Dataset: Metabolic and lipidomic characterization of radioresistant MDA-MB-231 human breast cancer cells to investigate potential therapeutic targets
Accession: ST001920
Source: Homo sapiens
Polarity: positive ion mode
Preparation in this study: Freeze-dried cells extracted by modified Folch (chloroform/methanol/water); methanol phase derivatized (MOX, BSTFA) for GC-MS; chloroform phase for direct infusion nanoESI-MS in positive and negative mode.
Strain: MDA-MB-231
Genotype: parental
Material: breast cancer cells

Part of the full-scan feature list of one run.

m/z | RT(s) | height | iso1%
806.7 | 22 | 1.7e4 | -
734.9 | 22 | 2.3e4 | -
1033.0 | 22 | 1.8e4 | -
671.2 | 22 | 1.8e4 | -
721.4 | 22 | 2.3e4 | -
1044.0 | 22 | 1.9e4 | -
775.3 | 22 | 1.9e4 | -
814.6 | 22 | 1.8e4 | -
792.4 | 22 | 1.7e4 | -
1014.3 | 22 | 3.3e4 | -
733.7 | 22 | 2.4e4 | -
684.9 | 22 | 1.7e4 | -
1010.0 | 23 | 3.3e4 | -
985.4 | 23 | 2.6e4 | 71
685.1 | 23 | 2.1e4 | -
1035.9 | 23 | 2.1e4 | -
797.3 | 23 | 1.9e4 | -
798.9 | 23 | 2.4e4 | -
782.8 | 23 | 2.2e4 | -
1037.9 | 23 | 2.0e4 | -
791.3 | 23 | 1.7e4 | 72
784.5 | 23 | 3.3e4 | -
610.2 | 23 | 2.3e4 | -
772.6 | 23 | 2.3e4 | -
1033.4 | 23 | 1.7e4 | -
704.6 | 23 | 2.8e4 | -
595.2 | 23 | 2.5e4 | -
773.6 | 23 | 2.0e4 | -
1035.4 | 23 | 1.8e4 | -
1043.9 | 23 | 1.6e4 | -
680.0 | 23 | 1.6e4 | -
703.6 | 23 | 2.2e4 | -
1088.4 | 23 | 2.2e4 | -
735.5 | 23 | 1.8e4 | -
706.6 | 23 | 1.7e4 | -
825.6 | 23 | 1.7e4 | -
578.1 | 23 | 2.6e4 | -
1033.6 | 23 | 2.1e4 | -
533.1 | 23 | 2.0e4 | -
833.5 | 23 | 1.7e4 | -
537.1 | 23 | 1.7e4 | -
782.6 | 24 | 3.5e4 | -
594.9 | 24 | 3.5e4 | 44
733.1 | 24 | 2.3e4 | -
508.6 | 24 | 2.3e4 | -
762.9 | 24 | 2.2e4 | -
684.1 | 24 | 2.2e4 | -
894.3 | 24 | 2.1e4 | -
611.2 | 24 | 2.9e4 | 58
823.0 | 24 | 1.9e4 | -
747.7 | 24 | 1.7e4 | -
1153.5 | 24 | 2.6e4 | -
815.2 | 24 | 2.6e4 | -
610.0 | 24 | 2.2e4 | -
531.8 | 24 | 2.1e4 | -
705.3 | 24 | 2.1e4 | -
1169.7 | 24 | 2.0e4 | -
735.2 | 24 | 1.9e4 | -
769.4 | 24 | 1.8e4 | 66
808.5 | 24 | 2.9e4 | -
1008.5 | 24 | 2.1e4 | -
811.0 | 24 | 2.0e4 | -
896.9 | 24 | 1.9e4 | -
1038.7 | 24 | 1.9e4 | -
763.6 | 24 | 1.7e4 | -
610.9 | 24 | 3.0e4 | -
791.0 | 24 | 2.2e4 | -
822.5 | 24 | 2.1e4 | -
616.2 | 24 | 1.9e4 | -
598.8 | 24 | 1.6e4 | -
986.3 | 24 | 2.2e4 | -
575.9 | 24 | 1.8e4 | -
748.1 | 24 | 1.8e4 | -
821.7 | 24 | 1.7e4 | -
1036.2 | 24 | 2.5e4 | -
1168.4 | 24 | 2.4e4 | -
835.2 | 24 | 1.8e4 | -
1071.7 | 24 | 1.6e4 | -
742.6 | 24 | 1.6e4 | -
810.6 | 25 | 2.6e4 | -
834.6 | 25 | 2.2e4 | -
1038.4 | 25 | 2.0e4 | -
805.3 | 25 | 2.0e4 | -
777.1 | 25 | 1.9e4 | -
1032.6 | 25 | 1.7e4 | -
609.2 | 25 | 1.8e4 | -
772.8 | 25 | 2.4e4 | -
768.7 | 25 | 2.0e4 | -
809.2 | 25 | 1.9e4 | -
1170.4 | 25 | 1.8e4 | -
611.5 | 25 | 1.7e4 | -
798.1 | 25 | 1.6e4 | -
537.2 | 25 | 2.1e4 | -
944.9 | 25 | 1.8e4 | -
806.7 | 25 | 1.7e4 | -
612.0 | 25 | 1.9e4 | -
792.6 | 25 | 1.8e4 | -
1034.2 | 25 | 1.7e4 | -
585.1 | 25 | 2.8e4 | -
790.3 | 25 | 2.6e4 | -
610.4 | 25 | 2.5e4 | -
797.7 | 25 | 2.3e4 | 75
816.7 | 25 | 2.2e4 | -
794.5 | 25 | 2.2e4 | -
896.6 | 25 | 2.1e4 | -
703.6 | 25 | 1.9e4 | -
776.2 | 25 | 1.8e4 | -
550.7 | 25 | 1.7e4 | -
791.9 | 25 | 1.6e4 | -
746.5 | 25 | 3.3e4 | -
774.4 | 25 | 2.4e4 | -
592.9 | 25 | 2.4e4 | -
784.1 | 25 | 2.0e4 | -
504.6 | 25 | 1.8e4 | -
1169.4 | 25 | 1.8e4 | 58
734.1 | 25 | 1.7e4 | -
564.9 | 25 | 1.9e4 | -
750.5 | 25 | 1.9e4 | -
832.1 | 25 | 1.9e4 | -
759.8 | 26 | 3.6e4 | -
610.9 | 26 | 3.3e4 | -
832.6 | 26 | 2.0e4 | -
895.3 | 26 | 2.5e4 | -
806.4 | 26 | 2.3e4 | 69
1168.5 | 26 | 2.3e4 | -
796.8 | 26 | 2.2e4 | -
772.5 | 26 | 1.8e4 | -
593.6 | 26 | 1.8e4 | -
762.6 | 26 | 3.1e4 | -
733.7 | 26 | 3.0e4 | -
508.7 | 26 | 2.9e4 | -
608.8 | 26 | 2.5e4 | -
791.3 | 26 | 1.9e4 | -
624.8 | 26 | 1.8e4 | -
894.8 | 26 | 1.8e4 | -
578.7 | 26 | 3.2e4 | -
816.4 | 26 | 2.6e4 | -
598.7 | 26 | 1.7e4 | -
1042.1 | 26 | 1.6e4 | -
768.5 | 26 | 2.6e4 | -
692.7 | 26 | 1.8e4 | -
1015.3 | 26 | 1.7e4 | -
1030.4 | 26 | 1.7e4 | -
734.5 | 26 | 3.0e4 | -
577.7 | 26 | 2.3e4 | -
790.5 | 26 | 2.1e4 | -
747.5 | 26 | 2.0e4 | -
805.5 | 26 | 1.8e4 | -
798.8 | 26 | 1.8e4 | -
1009.7 | 26 | 3.4e4 | -
816.1 | 26 | 2.1e4 | -
579.1 | 26 | 2.1e4 | -
721.1 | 26 | 2.0e4 | -
897.2 | 26 | 1.9e4 | -
577.2 | 26 | 1.9e4 | -
579.8 | 26 | 1.7e4 | -
1036.9 | 27 | 2.5e4 | -
612.1 | 27 | 2.1e4 | -
931.4 | 27 | 2.1e4 | -
626.6 | 27 | 2.0e4 | -
806.4 | 27 | 1.9e4 | -
1070.5 | 27 | 1.7e4 | -
826.3 | 27 | 1.6e4 | -
532.1 | 27 | 3.4e4 | -
817.0 | 27 | 2.6e4 | -
825.6 | 27 | 1.8e4 | -
706.4 | 27 | 2.5e4 | -
562.7 | 27 | 2.4e4 | -
790.0 | 27 | 2.4e4 | -
600.8 | 27 | 1.9e4 | -
809.4 | 27 | 2.2e4 | -
580.3 | 27 | 2.1e4 | -
814.9 | 27 | 2.1e4 | -
703.9 | 27 | 1.8e4 | -
671.4 | 27 | 1.8e4 | 52
831.9 | 27 | 1.7e4 | -
985.3 | 27 | 3.0e4 | -
684.0 | 27 | 2.0e4 | -
1032.5 | 27 | 1.8e4 | -
824.4 | 27 | 1.7e4 | -
523.1 | 27 | 1.7e4 | -
768.4 | 27 | 2.0e4 | -
815.8 | 27 | 1.9e4 | -
1168.5 | 27 | 1.9e4 | -
1032.9 | 27 | 1.9e4 | -
897.5 | 27 | 1.8e4 | -
822.8 | 27 | 2.8e4 | -
774.7 | 27 | 2.2e4 | -
704.7 | 27 | 2.1e4 | -
985.7 | 27 | 1.8e4 | -
776.5 | 27 | 1.7e4 | -
896.1 | 27 | 2.8e4 | -
758.1 | 27 | 2.7e4 | -
783.0 | 27 | 2.3e4 | -
706.6 | 27 | 2.2e4 | -
703.2 | 27 | 1.7e4 | -
594.8 | 28 | 3.5e4 | -
823.6 | 28 | 2.7e4 | -
564.7 | 28 | 1.9e4 | -
719.9 | 28 | 2.5e4 | -
1059.3 | 28 | 2.1e4 | -
776.4 | 28 | 1.9e4 | 66
825.0 | 28 | 1.8e4 | 74
677.1 | 28 | 1.7e4 | -
817.3 | 28 | 2.8e4 | -
611.0 | 28 | 2.8e4 | -
718.5 | 28 | 2.5e4 | 57
685.2 | 28 | 2.0e4 | -
823.0 | 28 | 2.0e4 | -
707.4 | 28 | 1.8e4 | -
1034.2 | 28 | 1.8e4 | -
594.3 | 28 | 2.9e4 | -
799.2 | 28 | 1.9e4 | -
600.8 | 28 | 1.8e4 | -
730.5 | 28 | 1.8e4 | -
762.2 | 28 | 2.9e4 | -
823.1 | 28 | 2.0e4 | -
611.2 | 28 | 1.9e4 | -
832.9 | 28 | 1.9e4 | -
798.2 | 28 | 1.9e4 | -
747.5 | 28 | 1.9e4 | -
794.4 | 28 | 1.9e4 | -
894.4 | 28 | 1.8e4 | -
704.1 | 28 | 1.7e4 | -
958.9 | 28 | 1.6e4 | 66
773.5 | 28 | 2.3e4 | -
504.7 | 28 | 2.2e4 | -
811.5 | 28 | 2.0e4 | -
1033.1 | 28 | 2.0e4 | 90
943.9 | 28 | 1.7e4 | -
592.9 | 28 | 2.5e4 | -
1025.9 | 28 | 2.3e4 | -
1034.0 | 28 | 2.3e4 | -
790.2 | 28 | 1.9e4 | -
808.6 | 28 | 2.8e4 | -
775.5 | 28 | 2.3e4 | -
768.6 | 28 | 2.2e4 | -
831.2 | 28 | 2.0e4 | -
775.4 | 28 | 1.9e4 | -
984.9 | 28 | 1.9e4 | -
943.9 | 28 | 1.8e4 | -
1037.2 | 28 | 1.7e4 | -
816.3 | 29 | 2.6e4 | -
945.0 | 29 | 2.0e4 | -
591.0 | 29 | 1.9e4 | -
792.4 | 29 | 1.8e4 | 66
613.0 | 29 | 1.7e4 | -
579.3 | 29 | 2.6e4 | 54
611.9 | 29 | 2.1e4 | -
812.6 | 29 | 1.9e4 | -
537.1 | 29 | 1.7e4 | -
1041.9 | 29 | 1.7e4 | -
648.6 | 29 | 1.6e4 | -
609.0 | 29 | 2.7e4 | -
811.7 | 29 | 2.3e4 | -
681.0 | 29 | 1.7e4 | -
595.6 | 29 | 1.9e4 | -
776.1 | 29 | 1.7e4 | -
576.7 | 29 | 2.4e4 | -
821.9 | 29 | 2.3e4 | -
706.4 | 29 | 2.2e4 | -
813.4 | 29 | 1.9e4 | -
797.0 | 29 | 2.3e4 | -
1037.9 | 29 | 2.1e4 | -
685.1 | 29 | 2.0e4 | -
782.3 | 29 | 1.7e4 | -
798.5 | 29 | 2.5e4 | -
780.6 | 29 | 1.9e4 | -
777.2 | 29 | 1.6e4 | -
810.6 | 29 | 2.7e4 | -
718.5 | 29 | 2.6e4 | -
831.7 | 29 | 1.7e4 | -
796.5 | 29 | 2.6e4 | -
1038.5 | 29 | 2.3e4 | -
795.6 | 29 | 2.1e4 | -
834.0 | 29 | 1.9e4 | -
1038.2 | 30 | 3.5e4 | -
594.4 | 30 | 3.3e4 | -
578.8 | 30 | 3.1e4 | -
1036.2 | 30 | 2.4e4 | -
1040.5 | 30 | 1.8e4 | -
769.6 | 30 | 1.8e4 | -
613.0 | 30 | 1.7e4 | -
594.9 | 30 | 3.6e4 | -
734.6 | 30 | 3.4e4 | 49
817.2 | 30 | 3.0e4 | -
789.9 | 30 | 2.8e4 | -
762.6 | 30 | 2.7e4 | -
703.5 | 30 | 2.6e4 | -
790.7 | 30 | 2.4e4 | -
704.6 | 30 | 2.1e4 | 71
1170.2 | 30 | 2.0e4 | -
1034.0 | 30 | 1.9e4 | -
625.2 | 30 | 1.8e4 | -
773.0 | 30 | 1.8e4 | -
746.5 | 30 | 3.4e4 | -
593.6 | 30 | 2.1e4 | -
1168.5 | 30 | 2.0e4 | -
615.9 | 30 | 1.9e4 | -
766.5 | 30 | 1.8e4 | -
1007.6 | 30 | 1.7e4 | -
768.4 | 30 | 2.8e4 | -
508.7 | 30 | 2.4e4 | -
704.4 | 30 | 2.2e4 | 67
719.6 | 30 | 2.2e4 | -
562.5 | 30 | 2.0e4 | -
945.5 | 30 | 1.9e4 | -
1168.2 | 30 | 2.7e4 | -
687.0 | 30 | 1.7e4 | -
1045.4 | 30 | 1.6e4 | -
895.2 | 30 | 2.4e4 | -
832.8 | 30 | 2.4e4 | -
824.4 | 30 | 2.0e4 | -
832.0 | 30 | 1.9e4 | -
687.3 | 30 | 1.7e4 | -
733.1 | 30 | 2.7e4 | -
576.5 | 30 | 2.6e4 | -
832.8 | 30 | 2.3e4 | -
1037.0 | 30 | 1.9e4 | -
1041.6 | 30 | 1.8e4 | -
641.0 | 30 | 1.6e4 | -
1168.4 | 31 | 2.3e4 | -
522.7 | 31 | 1.7e4 | -
610.7 | 31 | 3.2e4 | -
825.2 | 31 | 2.0e4 | -
687.6 | 31 | 2.0e4 | -
812.6 | 31 | 1.9e4 | 81
757.9 | 31 | 1.8e4 | -
703.5 | 31 | 1.8e4 | -
822.4 | 31 | 1.7e4 | -
480.6 | 31 | 1.7e4 | -
606.8 | 31 | 1.7e4 | -
706.6 | 31 | 2.5e4 | -
772.6 | 31 | 1.9e4 | 71
744.6 | 31 | 1.7e4 | -
834.0 | 31 | 1.7e4 | -
759.8 | 31 | 3.1e4 | -
611.5 | 31 | 2.3e4 | -
748.5 | 31 | 2.1e4 | -
676.9 | 31 | 2.0e4 | -
807.6 | 31 | 1.8e4 | -
773.6 | 31 | 1.7e4 | -
1063.5 | 31 | 1.6e4 | -
762.5 | 31 | 2.5e4 | -
821.2 | 31 | 1.9e4 | -
784.0 | 31 | 1.8e4 | -
611.0 | 31 | 3.1e4 | -
534.8 | 31 | 1.9e4 | -
685.3 | 31 | 1.9e4 | -
704.3 | 31 | 1.7e4 | 60
704.5 | 32 | 2.1e4 | 49
811.4 | 32 | 1.9e4 | -
758.2 | 32 | 3.3e4 | -
985.4 | 32 | 2.5e4 | -
684.1 | 32 | 2.5e4 | -
585.2 | 32 | 2.5e4 | -
1038.7 | 32 | 1.9e4 | -
721.7 | 32 | 1.8e4 | -
1035.1 | 32 | 2.3e4 | -
776.3 | 32 | 1.9e4 | -
531.9 | 32 | 1.8e4 | -
592.7 | 32 | 1.8e4 | -
808.5 | 32 | 2.3e4 | -
833.3 | 32 | 2.1e4 | -
752.4 | 32 | 1.9e4 | -
1009.6 | 32 | 2.8e4 | -
895.8 | 32 | 2.7e4 | -
796.1 | 32 | 1.7e4 | -
676.3 | 32 | 1.7e4 | -
777.5 | 32 | 1.7e4 | -
1013.9 | 32 | 3.3e4 | -
986.4 | 32 | 2.1e4 | -
598.4 | 32 | 2.0e4 | -
1170.4 | 32 | 1.8e4 | -
1056.0 | 32 | 2.6e4 | -
612.0 | 32 | 2.1e4 | -
985.7 | 32 | 2.1e4 | -
798.2 | 32 | 1.9e4 | -
814.9 | 32 | 1.9e4 | -
834.0 | 33 | 2.0e4 | -
748.8 | 33 | 1.7e4 | -
746.3 | 33 | 3.0e4 | 45
774.6 | 33 | 2.3e4 | -
774.9 | 33 | 2.3e4 | -
608.5 | 33 | 2.2e4 | -
614.8 | 33 | 1.8e4 | -
1043.2 | 33 | 1.8e4 | -
762.4 | 33 | 3.4e4 | -
812.4 | 33 | 1.9e4 | -
780.5 | 33 | 1.6e4 | -
733.9 | 33 | 1.9e4 | -
640.4 | 33 | 1.9e4 | -
769.5 | 33 | 1.8e4 | -
792.5 | 33 | 1.7e4 | -
835.3 | 33 | 1.7e4 | -
1010.0 | 33 | 3.5e4 | -
800.1 | 33 | 3.4e4 | -
808.6 | 33 | 2.9e4 | -
508.7 | 33 | 2.9e4 | 40
1034.6 | 33 | 2.2e4 | -
